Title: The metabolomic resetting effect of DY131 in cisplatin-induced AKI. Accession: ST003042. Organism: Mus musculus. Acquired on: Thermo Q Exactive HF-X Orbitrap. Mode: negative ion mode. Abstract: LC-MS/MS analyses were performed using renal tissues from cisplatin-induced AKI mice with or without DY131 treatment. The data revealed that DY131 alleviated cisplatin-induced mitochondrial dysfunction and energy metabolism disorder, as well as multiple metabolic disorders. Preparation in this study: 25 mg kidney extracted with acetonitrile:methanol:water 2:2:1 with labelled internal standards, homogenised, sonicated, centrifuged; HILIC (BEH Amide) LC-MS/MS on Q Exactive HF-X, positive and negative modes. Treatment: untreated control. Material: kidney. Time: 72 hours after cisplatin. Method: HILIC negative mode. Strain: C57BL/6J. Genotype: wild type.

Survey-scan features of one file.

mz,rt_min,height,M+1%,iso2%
134.893,4.20,3.5e4,-,-
202.071,4.20,3.3e4,-,-
284.267,4.20,2.4e4,-,-
295.227,4.20,2.2e4,-,-
224.052,4.20,2.1e4,-,-
158.117,4.22,5.9e4,-,-
177.979,4.22,5.9e4,-,-
271.051,4.22,5.3e4,-,-
73.028,4.22,4.9e4,-,-
461.249,4.22,3.6e4,-,-
204.052,4.22,3.4e4,-,-
85.003,4.24,9.3e4,-,-
229.144,4.24,7.3e4,-,-
95.951,4.24,4.9e4,-,-
125.034,4.24,4.0e4,-,-
301.157,4.24,3.2e4,-,-
211.108,4.24,3.1e4,-,-
254.015,4.25,5.6e4,-,-
218.006,4.25,5.6e4,-,-
214.015,4.25,3.4e4,-,-
290.001,4.27,5.2e4,-,-
387.202,4.27,4.0e4,-,-
92.024,4.28,3.3e4,-,-
82.953,4.28,2.8e4,-,-
185.081,4.28,2.2e4,-,-
173.985,4.30,2.2e4,-,-
234.975,4.30,2.1e4,-,-
183.026,4.30,1.6e4,-,-
146.965,4.31,2.2e5,-,-
220.064,4.31,1.0e5,-,-
203.022,4.31,3.3e4,-,-
115.039,4.33,1.6e5,-,-
95.975,4.33,5.0e4,-,-
160.910,4.33,3.1e4,-,-
261.007,4.34,2.5e5,-,-
242.077,4.34,2.0e5,-,-
129.029,4.34,1.6e5,-,-
568.269,4.34,1.3e5,-,-
86.024,4.34,6.3e4,-,-
202.025,4.34,3.3e4,-,-
199.071,4.34,3.0e4,-,-
236.104,4.34,2.1e4,-,-
203.868,4.34,1.4e4,-,-
477.245,4.36,3.5e4,-,-
93.008,4.36,2.0e4,-,-
102.026,4.38,1.2e5,-,-
174.076,4.38,6.5e4,-,-
256.094,4.38,4.5e4,-,-
103.980,4.38,3.1e4,-,-
457.235,4.38,1.3e4,-,-
177.033,4.39,1.9e5,-,-
319.139,4.39,1.8e5,22,-
153.029,4.39,9.9e4,-,-
110.035,4.39,8.1e4,-,-
225.149,4.39,6.9e4,-,-
311.170,4.39,6.5e4,-,-
306.057,4.39,5.7e4,-,-
126.030,4.39,5.1e4,-,-
143.107,4.39,4.6e4,-,-
214.108,4.39,2.2e4,-,-
209.044,4.39,1.6e4,-,-
186.076,4.41,8.3e4,-,-
191.978,4.41,3.4e4,-,-
173.081,4.41,2.8e4,-,-
190.036,4.41,2.6e4,-,-
254.114,4.42,1.6e5,-,-
621.304,4.42,1.5e5,33,-
520.267,4.42,3.2e4,-,-
202.071,4.42,2.8e4,-,-
172.097,4.42,2.7e4,-,-
159.029,4.42,2.4e4,-,-
210.017,4.42,1.5e4,-,-
148.905,4.42,1.5e4,-,-
96.959,4.44,1.3e5,-,-
172.957,4.44,2.9e4,-,-
193.994,4.44,1.4e4,-,-
116.933,4.45,1.9e5,-,-
212.067,4.45,4.2e4,-,-
250.145,4.45,1.9e4,-,-
94.979,4.47,8.2e4,-,-
595.288,4.47,6.4e4,-,-
230.996,4.47,5.1e4,-,-
317.110,4.47,1.7e4,-,-
126.018,4.49,6.1e4,-,-
238.021,4.49,5.2e4,-,-
179.037,4.49,4.2e4,-,-
429.082,4.49,2.0e4,-,-
82.029,4.49,1.5e4,-,-
206.048,4.50,1.5e5,-,-
170.045,4.50,2.4e4,-,-
88.039,4.52,2.4e5,-,-
131.994,4.52,2.0e5,-,-
308.077,4.52,1.4e5,-,-
144.029,4.52,9.0e4,-,-
86.006,4.52,6.7e4,-,-
140.034,4.52,4.9e4,-,-
864.575,4.52,4.6e4,-,-
225.168,4.52,1.7e4,-,-
275.063,4.52,1.6e4,-,-
209.023,4.52,1.5e4,-,-
108.044,4.52,1.4e4,-,-
314.064,4.53,2.1e5,12,32
278.088,4.53,1.9e5,-,-
619.288,4.53,1.3e5,-,-
496.268,4.53,1.2e5,-,-
319.139,4.53,9.8e4,-,-
170.081,4.53,1.4e4,-,-
200.092,4.55,1.0e5,-,-
178.050,4.55,5.2e4,-,-
132.867,4.55,4.9e4,-,-
182.081,4.55,2.8e4,-,-
263.088,4.55,2.4e4,-,-
175.096,4.55,1.9e4,-,-
363.166,4.55,1.9e4,-,-
125.899,4.56,9.9e4,-,-
143.107,4.56,4.3e4,-,-
247.075,4.56,3.7e4,-,-
82.953,4.56,2.9e4,-,-
199.169,4.56,2.3e4,-,-
159.065,4.56,1.9e4,-,-
193.008,4.56,1.8e4,-,-
136.862,4.56,1.7e4,-,-
256.058,4.58,1.5e5,-,-
258.056,4.58,5.4e4,-,-
297.061,4.58,3.7e4,-,-
134.864,4.58,2.9e4,-,-
306.170,4.58,1.1e4,-,-
113.023,4.60,9.2e4,-,-
239.077,4.60,2.5e4,-,-
220.082,4.60,2.1e4,-,-
571.287,4.61,1.9e5,33,-
183.015,4.61,3.7e4,-,-
236.078,4.61,3.0e4,-,-
222.098,4.63,3.4e4,-,-
166.983,4.63,1.5e4,-,-
71.013,4.63,1.0e4,-,-
87.019,4.64,2.4e5,-,-
215.032,4.64,9.9e4,-,-
242.051,4.64,8.4e4,-,-
179.055,4.64,7.9e4,-,-
218.006,4.64,7.2e4,-,-
131.034,4.64,5.9e4,-,-
146.023,4.64,4.3e4,-,-
299.006,4.64,2.5e4,-,-
150.015,4.66,3.9e4,-,-
165.055,4.66,2.8e4,-,-
264.073,4.66,1.1e4,-,-
219.977,4.68,1.6e4,-,-
203.868,4.68,1.3e4,-,-
160.060,4.71,1.4e5,-,-
253.092,4.71,3.6e4,-,-
193.071,4.71,2.6e4,-,-
188.092,4.72,8.4e4,-,-
137.023,4.72,4.5e4,-,-
206.154,4.74,5.5e4,-,-
324.093,4.74,5.3e4,-,-
166.050,4.74,4.8e4,-,-
337.115,4.74,3.4e4,-,-
145.049,4.74,3.0e4,-,-
306.998,4.75,2.3e5,-,-
267.073,4.75,2.1e5,-,-
328.980,4.75,1.8e5,-,-
257.114,4.75,1.4e5,-,-
78.958,4.75,1.3e5,-,-
94.979,4.75,1.1e5,-,-
191.019,4.75,9.5e4,-,-
95.951,4.75,8.1e4,-,-
129.018,4.75,7.3e4,-,-
124.039,4.75,7.1e4,-,-
143.070,4.75,6.9e4,-,-
256.236,4.75,6.7e4,-,-
146.023,4.75,6.2e4,-,-
253.217,4.75,4.5e4,-,-
344.954,4.75,4.4e4,-,-
185.056,4.75,3.8e4,-,-
162.055,4.75,3.7e4,-,-
221.066,4.75,3.7e4,-,-
250.963,4.75,3.3e4,-,-
180.066,4.75,2.2e4,-,-
233.154,4.75,2.1e4,-,-
122.023,4.77,8.7e4,-,-
109.039,4.77,5.5e4,-,-
318.112,4.77,5.3e4,-,-
187.097,4.77,4.0e4,-,-
172.060,4.77,2.6e4,-,-
139.050,4.77,2.3e4,-,-
297.243,4.77,2.3e4,-,-
152.034,4.79,8.8e4,-,-
234.975,4.79,2.5e4,-,-
323.218,4.82,1.3e5,-,-
398.265,4.82,1.1e5,-,-
158.081,4.82,5.9e4,-,-
272.098,4.82,4.0e4,-,-
208.118,4.83,2.1e5,-,-
212.090,4.83,1.7e5,-,-
129.055,4.83,7.8e4,-,-
327.192,4.83,7.5e4,-,-
86.024,4.83,3.3e4,-,-
264.145,4.83,3.1e4,-,-
241.216,4.83,2.7e4,-,-
